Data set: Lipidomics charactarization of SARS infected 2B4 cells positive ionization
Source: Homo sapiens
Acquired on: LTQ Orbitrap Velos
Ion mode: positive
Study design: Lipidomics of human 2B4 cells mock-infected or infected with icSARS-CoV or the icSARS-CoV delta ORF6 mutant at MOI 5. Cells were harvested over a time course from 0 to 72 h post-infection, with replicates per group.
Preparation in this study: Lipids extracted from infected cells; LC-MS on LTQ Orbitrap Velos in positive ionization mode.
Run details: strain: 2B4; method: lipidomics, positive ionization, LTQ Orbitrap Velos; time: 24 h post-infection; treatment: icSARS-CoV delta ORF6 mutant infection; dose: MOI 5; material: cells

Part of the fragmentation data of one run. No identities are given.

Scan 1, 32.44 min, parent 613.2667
239.1960/0.43
327.2563/0.03
339.9708/0.16
594.8812/0.03
596.2061/1.00

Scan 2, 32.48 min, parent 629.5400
159.0671/0.02
163.0869/0.02
175.0803/0.02
201.1282/0.02
203.1095/0.02
267.1924/0.04
269.1772/0.02
270.1890/0.03
271.1750/0.09
289.2123/0.06
327.1944/0.03
341.2760/1.00
342.2766/0.42
343.2717/0.19
345.2573/0.23
555.5293/0.03
573.4632/0.02
611.5100/0.04

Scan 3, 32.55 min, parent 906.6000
283.0004/0.16
310.3376/0.06
341.0422/0.07
515.3878/0.08
529.3772/0.06
550.2267/0.06
556.8846/0.08
570.6497/0.09
583.5588/0.09
605.4924/0.17
621.6431/0.11
624.5020/0.11
626.7133/0.06
640.4666/0.12
645.5104/0.07
646.6178/0.54
647.6401/0.05
676.5367/0.07
720.5964/0.09
739.7803/0.06
755.7335/0.06
765.6382/0.14
773.0691/0.08
804.5671/0.08
836.8475/0.05
847.5783/0.10
864.7001/0.10
865.8049/0.07
870.6661/0.26
871.5648/0.23
877.7162/0.06
884.9479/0.05
888.7757/1.00
889.7544/0.67
895.1901/0.08
901.4697/0.11

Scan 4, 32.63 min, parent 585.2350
109.1003/0.02
267.1123/0.06
323.1743/0.03
361.1534/0.12
417.2150/0.58
473.2776/1.00
529.3395/0.07

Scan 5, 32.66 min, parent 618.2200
341.3200/0.03
529.2850/0.05
599.6414/0.02
601.3140/1.00
601.9722/0.03

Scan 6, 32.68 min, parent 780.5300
184.0350/1.00
185.0170/0.21
186.0309/0.07
593.5591/0.03
622.4194/0.02
639.5682/0.12
762.6589/0.04
763.5563/0.03

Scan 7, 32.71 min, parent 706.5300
184.0131/1.00
184.9853/0.24
186.0122/0.10
331.2990/0.04
339.9783/0.19
349.3079/0.13
496.1025/0.04
510.1207/0.04
524.0437/0.05
538.1644/0.05
552.1882/0.05
566.1215/0.06
580.2401/0.06
594.3245/0.06
608.2441/0.05
622.3210/0.04
636.2792/0.04
650.2957/0.05
688.5466/0.03

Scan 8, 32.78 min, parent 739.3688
95.0848/0.07
97.1005/0.02
98.9830/0.03
109.1004/0.04
121.1001/0.05
123.1160/0.02
135.1153/0.05
149.1311/0.02
155.0090/0.29
184.0717/1.00
185.0754/0.12
211.0346/0.13
247.2397/0.02
265.2497/0.05
401.2411/0.03

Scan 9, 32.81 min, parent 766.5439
184.0157/1.00
184.9487/0.03
364.3243/0.05
375.2437/0.02
377.3447/0.04
403.2687/0.07
406.2503/0.03
482.4417/0.03
581.6346/0.04
583.5236/0.03
625.5530/0.54
626.5856/0.02
668.6159/0.05
679.5106/0.03
706.5914/0.05
707.5186/0.02
748.5828/0.17
749.5443/0.26

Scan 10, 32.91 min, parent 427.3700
129.0245/0.05
185.1021/0.45
203.0543/0.15
269.1761/0.38
287.1878/0.06
297.1802/0.26
315.2286/1.00
341.1273/0.03
409.3382/0.03

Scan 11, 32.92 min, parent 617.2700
239.1513/0.10
240.1915/0.15
241.2043/0.16
242.2008/0.02
341.3016/0.13
342.0796/0.10
343.0627/0.05
343.9994/0.04
557.1260/0.02
598.6717/0.04
600.1367/1.00

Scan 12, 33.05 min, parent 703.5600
184.0065/1.00
184.9932/0.28
186.0262/0.09
685.6114/0.18

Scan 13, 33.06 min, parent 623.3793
95.0848/0.02
149.0948/0.04
307.1068/0.05
322.0128/0.02
343.0699/0.07
363.1687/0.09
399.1323/0.41
403.2002/0.02
455.1943/1.00
511.2569/0.50
567.3181/0.05

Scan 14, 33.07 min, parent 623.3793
267.2148/0.04
321.9811/0.06
511.2728/0.11
567.3313/1.00
568.1151/0.04
606.2200/0.13

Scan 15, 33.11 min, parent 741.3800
184.0686/0.03
378.3088/0.02
600.5357/0.21
605.6130/0.03
678.3384/0.07
682.5511/0.04
706.3662/0.02
722.8731/0.04
724.2970/1.00
724.9648/0.03

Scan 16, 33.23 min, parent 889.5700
283.0151/0.13
284.0060/0.04
285.0339/0.02
341.3746/0.03
342.3726/0.03
344.3251/0.03
345.4003/0.02
505.3144/0.23
604.6368/0.03
605.5208/0.05
606.6263/0.03
607.6683/0.06
623.5881/0.03
627.6350/0.11
628.5939/0.20
629.5524/1.00
630.4637/0.02
647.6424/0.03
690.7756/0.04
704.5106/0.06
802.6340/0.04
806.2808/0.03
843.6567/0.02
845.5440/0.02
853.4435/0.02
854.6647/0.09
860.4854/0.02
871.5774/0.22
872.5079/0.07
881.1683/0.03

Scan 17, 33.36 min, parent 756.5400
184.0164/1.00
185.0112/0.30
185.9795/0.12
255.1871/0.07
615.5037/0.07
697.5777/0.02
738.5388/0.04

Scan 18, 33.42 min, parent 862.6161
98.0423/0.05
120.9646/0.10
138.0513/0.05
146.9803/0.09
148.0533/0.05
184.0718/1.00
190.8181/0.04
207.9961/0.31
219.9089/0.04
233.0688/0.04
236.0273/0.24
255.8139/0.04
264.2666/0.17
300.2139/0.04
349.7522/0.04
437.2905/0.04
460.7604/0.04
481.9651/0.05
543.4351/0.14
543.6866/0.04
596.9426/0.05
721.8463/0.04
815.8652/0.04
817.5948/0.05

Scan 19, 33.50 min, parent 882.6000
184.0130/1.00
185.0212/0.21
186.0764/0.09
283.1114/0.10
284.0669/0.03
287.0455/0.05
551.3554/0.05
556.7135/0.07
558.6124/0.15
569.4601/0.03
571.4664/0.06
598.3771/0.05
600.4831/0.05
601.6108/0.04
602.7891/0.04
621.6177/0.15
622.5345/0.81
623.5270/0.10
626.3545/0.07
627.6402/0.04
671.5850/0.05
683.6486/0.12
697.8224/0.08
709.5036/0.04
720.7512/0.06
723.5892/0.05
741.5024/0.05
776.6711/0.06
795.5690/0.24
796.6176/0.04
808.6312/0.07
846.5229/0.06
847.5021/0.05
863.9915/0.06
864.6653/0.50
865.5762/0.13

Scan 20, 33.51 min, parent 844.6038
184.0718/0.07
252.2665/0.12
256.2614/0.03
264.2664/1.00
282.2768/0.11
490.4939/0.02
502.4944/0.04
504.5096/0.07
520.5044/0.07
659.5917/0.03

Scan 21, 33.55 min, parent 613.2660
239.1960/0.41
339.9601/0.15
596.1766/1.00

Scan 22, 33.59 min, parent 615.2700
221.2644/0.03
239.1859/0.26
240.2849/0.06
241.2061/0.07
327.3185/0.03
328.2900/0.03
340.0845/0.04
341.2615/0.13
342.1034/0.06
559.5463/0.02
596.7694/0.04
598.1638/1.00

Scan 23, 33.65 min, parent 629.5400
163.0776/0.03
173.1354/0.02
175.0691/0.03
189.1565/0.02
201.0855/0.02
203.1030/0.03
205.1115/0.02
267.1878/0.05
269.2219/0.03
270.1989/0.03
271.1836/0.09
289.1896/0.06
327.2396/0.03
341.2685/1.00
342.2683/0.44
343.2764/0.22
345.2689/0.24
395.2720/0.02
555.5394/0.04
573.4128/0.03
611.5708/0.05
612.4106/0.02

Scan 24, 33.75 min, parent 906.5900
270.0930/0.10
286.0887/0.06
309.1529/0.06
353.3350/0.09
384.7378/0.08
474.0284/0.10
482.3524/0.10
606.5026/0.09
621.5700/0.07
624.6557/0.11
626.4942/0.10
628.7390/0.09
645.6046/0.19
646.5635/0.76
647.7410/0.11
648.6436/0.08
650.5445/0.08
664.5086/0.15
707.6795/0.09
710.6937/0.06
752.8364/0.07
765.4701/0.08
783.7025/0.06
816.6038/0.06
824.8535/0.10
831.5209/0.07
847.5427/0.13
848.7236/0.11
849.5009/0.07
850.5263/0.24
870.5860/0.15
874.9195/0.07
875.7093/0.08
888.7249/0.54
889.7535/0.32
906.5999/1.00

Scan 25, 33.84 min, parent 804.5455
184.0267/0.83
605.5695/1.00
606.2121/0.04
619.5720/0.14
744.4983/0.07
745.4980/0.04
786.6208/0.05

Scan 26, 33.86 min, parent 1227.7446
366.2340/0.05
520.5616/0.12
538.5959/0.08
563.4326/0.04
676.4692/0.05
694.5353/0.05
730.3313/0.04
753.6131/0.10
844.7167/0.16
862.7288/0.11
874.6498/0.04
898.5444/0.04
899.8950/0.06
900.8237/0.06
903.4131/0.06
922.7449/0.04
930.6823/0.04
968.6176/0.05
986.4521/0.15
988.6991/0.07
990.4570/0.04
1006.7834/0.43
1007.7198/0.05
1008.7057/0.06
1024.7233/0.31
1041.4099/0.07
1042.6591/0.04
1063.8586/0.04
1065.7671/0.08
1079.7324/0.04
1080.6603/0.05
1091.7499/0.05
1136.7406/0.04
1168.1177/0.04
1193.0403/0.05
1209.7788/1.00

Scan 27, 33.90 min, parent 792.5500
183.9710/0.28
401.2440/0.02
605.5497/0.14
606.5629/0.18
607.5545/1.00
609.2825/0.02
651.5470/0.04
774.6042/0.04

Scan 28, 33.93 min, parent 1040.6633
518.6147/0.04
536.6011/0.24
554.6158/0.03
716.6833/0.03
860.7394/0.15
878.7093/0.07
1022.7260/1.00
1023.7802/0.02

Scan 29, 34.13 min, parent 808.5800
184.0001/1.00
184.9663/0.09
482.3405/0.18
537.3615/0.11
606.3299/0.03
621.4653/0.19
623.6141/0.06
648.4872/0.07
649.4559/0.31
650.4727/0.59
666.4548/0.14
667.6088/0.07
677.5157/0.02
678.5522/0.05
749.5294/0.03
762.5936/0.06
789.9553/0.02
790.6269/0.59
791.5756/0.03

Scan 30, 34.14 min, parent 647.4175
479.2306/0.17
535.2928/0.95
591.3552/1.00
647.4171/0.53

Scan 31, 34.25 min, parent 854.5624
184.0138/1.00
184.8064/0.03
283.2449/0.02
568.4475/0.02
634.4472/0.03
655.5906/0.72
669.6858/0.09
670.5659/0.03
671.5079/0.03
793.4784/0.03
794.5207/0.27
795.5959/0.15
818.6427/0.02
835.7905/0.05
836.6732/0.21
837.6023/0.13

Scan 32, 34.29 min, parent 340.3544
81.0878/0.01
95.0829/0.01
109.1378/0.01
121.0951/0.01
123.1414/0.01
135.0365/0.01
149.1102/0.01
151.1894/0.01
163.1073/0.01
177.1538/0.01
247.2163/0.02
248.2282/0.02
265.2415/0.04
266.2472/0.01
283.3143/0.01
284.1737/0.02
304.3029/0.05
305.3563/0.02
321.3541/0.01
322.3235/0.11
323.3071/0.03
340.3555/1.00

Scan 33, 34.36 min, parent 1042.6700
243.2308/0.06
341.3009/0.02
351.2452/0.04
388.4028/0.04
441.3995/0.03
475.5620/0.04
481.4543/0.05
519.6221/0.03
522.3781/0.03
536.5142/0.07
537.6078/0.04
538.5867/0.08
549.2686/0.04
556.5844/0.05
656.6381/0.03
674.4294/0.03
753.3624/0.03
757.5722/0.03
758.6518/0.04
805.0242/0.03
825.7313/0.03
826.7026/0.03
839.6691/0.04
857.5536/0.03
862.7975/0.19
880.7349/0.12
892.3547/0.02
905.6265/0.03
907.9078/0.03
957.6403/0.04
972.3033/0.04
1002.7074/0.03
1004.8403/0.04
1007.8455/0.04
1024.6555/1.00
1025.5240/0.04

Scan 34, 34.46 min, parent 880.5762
184.0203/0.89
538.6229/0.08
550.3679/0.04
552.4501/0.03
556.5596/1.00
568.4184/0.02
570.4151/0.04
579.7010/0.02
605.7021/0.03
621.5631/0.03
681.6487/0.04
695.7057/0.02
697.5900/0.03
718.5636/0.14
793.4799/0.08
806.7421/0.03
820.6017/0.03
821.5276/0.09
862.6208/0.12
863.7405/0.03

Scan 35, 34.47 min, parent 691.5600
184.0719/1.00
185.0755/0.27
186.0760/0.11

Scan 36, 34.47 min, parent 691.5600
184.0360/1.00
185.0462/0.32
186.0743/0.14
550.5204/0.02
673.5728/0.20

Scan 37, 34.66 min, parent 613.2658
239.1849/0.38
327.3042/0.04
339.9743/0.14
557.3591/0.03
594.7086/0.03
596.2021/1.00

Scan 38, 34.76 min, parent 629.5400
163.0791/0.02
175.0766/0.02
201.1902/0.02
203.1087/0.03
267.2222/0.04
269.1878/0.03
270.2207/0.03
271.2118/0.08
289.2032/0.05
327.2552/0.02
341.2878/1.00
342.2894/0.50
343.2829/0.21
345.2581/0.22
555.4995/0.03
573.5022/0.03
611.5234/0.04
612.4344/0.02

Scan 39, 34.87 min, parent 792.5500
183.9982/1.00
605.6680/0.12
606.5801/0.13
607.5792/0.86
651.5605/0.03
774.5418/0.04

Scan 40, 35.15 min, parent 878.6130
95.8844/0.03
112.9276/0.03
146.9807/0.14
150.8885/0.03
184.0716/1.00
190.1857/0.03
214.2586/0.03
292.1890/0.04
377.8752/0.04
393.4356/0.03
415.2898/0.03
531.6035/0.03
613.8370/0.04
642.4161/0.03
667.6615/0.04
695.4938/0.33
846.9326/0.04
